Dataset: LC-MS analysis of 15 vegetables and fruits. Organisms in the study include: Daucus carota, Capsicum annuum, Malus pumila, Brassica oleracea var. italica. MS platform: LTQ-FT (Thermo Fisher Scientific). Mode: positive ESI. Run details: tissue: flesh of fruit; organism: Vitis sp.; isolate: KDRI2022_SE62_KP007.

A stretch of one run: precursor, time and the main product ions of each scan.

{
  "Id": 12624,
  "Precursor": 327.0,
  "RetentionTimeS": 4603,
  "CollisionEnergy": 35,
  "peakList": [[96.9, 2], [98.9, 4], [110.9, 3], [129.0, 4], [141.0, 2], [143.0, 3], [155.0, 3], [174.8, 17], [198.9, 2], [213.1, 7], [227.1, 3], [241.1, 3], [249.3, 8], [251.0, 100], [269.2, 3], [270.2, 4], [281.3, 4], [291.2, 6], [308.6, 11], [309.3, 66]]
}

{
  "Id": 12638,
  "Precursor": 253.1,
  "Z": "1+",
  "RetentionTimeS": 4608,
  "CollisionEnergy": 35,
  "peakList": [[107.9, 4], [108.9, 7], [111.0, 3], [120.1, 3], [127.9, 4], [129.0, 10], [130.0, 20], [130.9, 3], [146.0, 4], [148.5, 4], [151.0, 88], [152.0, 100], [154.8, 6], [158.1, 3], [163.0, 7], [167.2, 6], [168.0, 4], [171.8, 8], [175.9, 3], [184.1, 4], [186.1, 7], [194.0, 6], [196.0, 3], [198.1, 9], [200.0, 6], [206.2, 6], [207.9, 5], [212.0, 7], [218.1, 9], [224.0, 5], [226.0, 19], [236.1, 48], [237.4, 10], [238.4, 5], [239.1, 30], [240.1, 8]]
}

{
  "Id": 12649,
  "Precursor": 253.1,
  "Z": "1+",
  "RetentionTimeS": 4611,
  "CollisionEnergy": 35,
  "peakList": [[99.0, 4], [128.9, 8], [129.9, 15], [140.0, 4], [145.9, 4], [150.9, 100], [152.0, 94], [162.1, 7], [162.9, 4], [164.0, 6], [174.2, 4], [176.0, 14], [177.3, 5], [180.2, 6], [183.1, 7], [186.2, 7], [192.9, 4], [194.1, 7], [196.1, 4], [198.2, 6], [200.0, 15], [206.1, 11], [208.2, 5], [212.3, 8], [213.0, 4], [218.1, 8], [219.1, 9], [221.8, 6], [225.1, 7], [226.0, 27], [236.1, 58], [237.1, 17], [238.1, 4], [239.1, 31], [240.2, 4], [253.1, 20]]
}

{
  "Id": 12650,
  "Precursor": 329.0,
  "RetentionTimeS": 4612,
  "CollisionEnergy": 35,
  "peakList": [[98.9, 5], [174.9, 19], [177.0, 8], [250.4, 5], [251.0, 48], [252.9, 100], [255.1, 3], [282.2, 4], [292.3, 3], [297.2, 2], [310.2, 45], [311.3, 14]]
}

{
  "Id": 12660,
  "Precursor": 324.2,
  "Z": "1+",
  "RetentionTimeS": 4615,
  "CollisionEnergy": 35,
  "peakList": [[212.1, 4], [268.1, 100]]
}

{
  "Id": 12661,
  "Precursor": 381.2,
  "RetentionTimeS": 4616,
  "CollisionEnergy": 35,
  "peakList": [[291.1, 2], [293.3, 4], [308.8, 3], [319.3, 2], [321.3, 2], [323.2, 6], [363.3, 100], [364.3, 7]]
}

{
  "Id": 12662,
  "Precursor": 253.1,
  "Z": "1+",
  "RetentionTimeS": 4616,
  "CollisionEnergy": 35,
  "peakList": [[107.1, 4], [109.9, 6], [122.1, 6], [129.0, 9], [129.8, 11], [150.9, 100], [152.0, 66], [156.7, 3], [163.9, 3], [168.0, 6], [169.9, 4], [171.9, 3], [172.9, 4], [175.0, 3], [176.0, 9], [179.1, 6], [179.9, 6], [186.1, 3], [188.1, 4], [191.0, 6], [192.9, 3], [194.1, 6], [196.8, 6], [198.1, 10], [206.1, 5], [208.1, 3], [210.2, 7], [212.1, 14], [213.0, 7], [218.2, 14], [225.2, 12], [226.2, 28], [236.0, 69], [237.1, 15], [239.1, 40], [253.0, 14]]
}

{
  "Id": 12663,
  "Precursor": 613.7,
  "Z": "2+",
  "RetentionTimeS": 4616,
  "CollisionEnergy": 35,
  "peakList": [[211.3, 13], [219.3, 15], [279.3, 16], [302.3, 14], [309.3, 18], [331.1, 19], [332.1, 18], [353.5, 12], [355.2, 17], [365.4, 29], [367.3, 14], [379.5, 14], [395.2, 24], [442.6, 18], [461.9, 16], [465.8, 21], [479.5, 17], [480.4, 19], [481.9, 32], [494.0, 11], [499.6, 13], [509.3, 21], [526.1, 22], [535.4, 31], [551.4, 16], [555.2, 34], [556.2, 48], [567.7, 41], [572.5, 25], [576.1, 18], [595.8, 100], [596.6, 61], [597.2, 47], [600.2, 15], [640.1, 26], [1019.3, 22]]
}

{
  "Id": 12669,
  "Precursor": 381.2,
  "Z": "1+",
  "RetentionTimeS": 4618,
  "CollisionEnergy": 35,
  "peakList": [[200.0, 2], [237.0, 2], [281.3, 3], [290.8, 4], [323.2, 4], [339.5, 2], [345.4, 2], [363.3, 100], [364.5, 2], [372.1, 4]]
}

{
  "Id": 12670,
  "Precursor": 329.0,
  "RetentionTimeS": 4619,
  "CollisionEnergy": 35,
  "peakList": [[98.9, 6], [123.0, 2], [174.9, 16], [176.9, 11], [196.7, 3], [214.3, 3], [249.2, 2], [250.3, 7], [251.0, 51], [253.0, 100], [255.1, 4], [282.3, 4], [287.9, 3], [292.1, 2], [293.3, 2], [297.2, 4], [310.2, 55], [311.2, 22]]
}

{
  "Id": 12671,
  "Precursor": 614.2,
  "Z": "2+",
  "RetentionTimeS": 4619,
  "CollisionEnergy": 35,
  "peakList": [[253.2, 40], [301.3, 14], [305.2, 33], [311.0, 33], [351.3, 25], [361.4, 14], [399.2, 16], [417.1, 17], [439.4, 22], [467.4, 19], [468.4, 24], [474.0, 21], [479.3, 34], [483.5, 21], [491.1, 16], [496.1, 32], [500.5, 13], [508.8, 16], [515.3, 17], [525.6, 17], [529.2, 17], [555.2, 100], [556.5, 39], [560.9, 31], [567.5, 14], [571.6, 32], [573.6, 30], [577.6, 25], [579.3, 45], [580.7, 19], [590.7, 14], [595.5, 48], [596.4, 90], [603.3, 44], [613.9, 47], [840.1, 15]]
}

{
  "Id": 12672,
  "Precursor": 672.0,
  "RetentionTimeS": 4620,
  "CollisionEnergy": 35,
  "peakList": [[237.1, 38], [251.1, 73], [267.3, 37], [271.2, 29], [277.2, 28], [278.1, 30], [298.9, 30], [338.0, 33], [341.4, 50], [344.4, 39], [351.1, 52], [355.2, 30], [358.7, 49], [365.4, 88], [381.3, 58], [398.4, 36], [419.4, 65], [434.7, 55], [447.1, 27], [455.1, 44], [468.7, 50], [473.3, 43], [493.5, 41], [498.2, 48], [525.2, 75], [547.0, 36], [554.7, 28], [567.6, 55], [568.5, 43], [597.3, 30], [611.6, 78], [613.1, 66], [625.8, 82], [635.3, 36], [653.4, 100], [654.4, 45]]
}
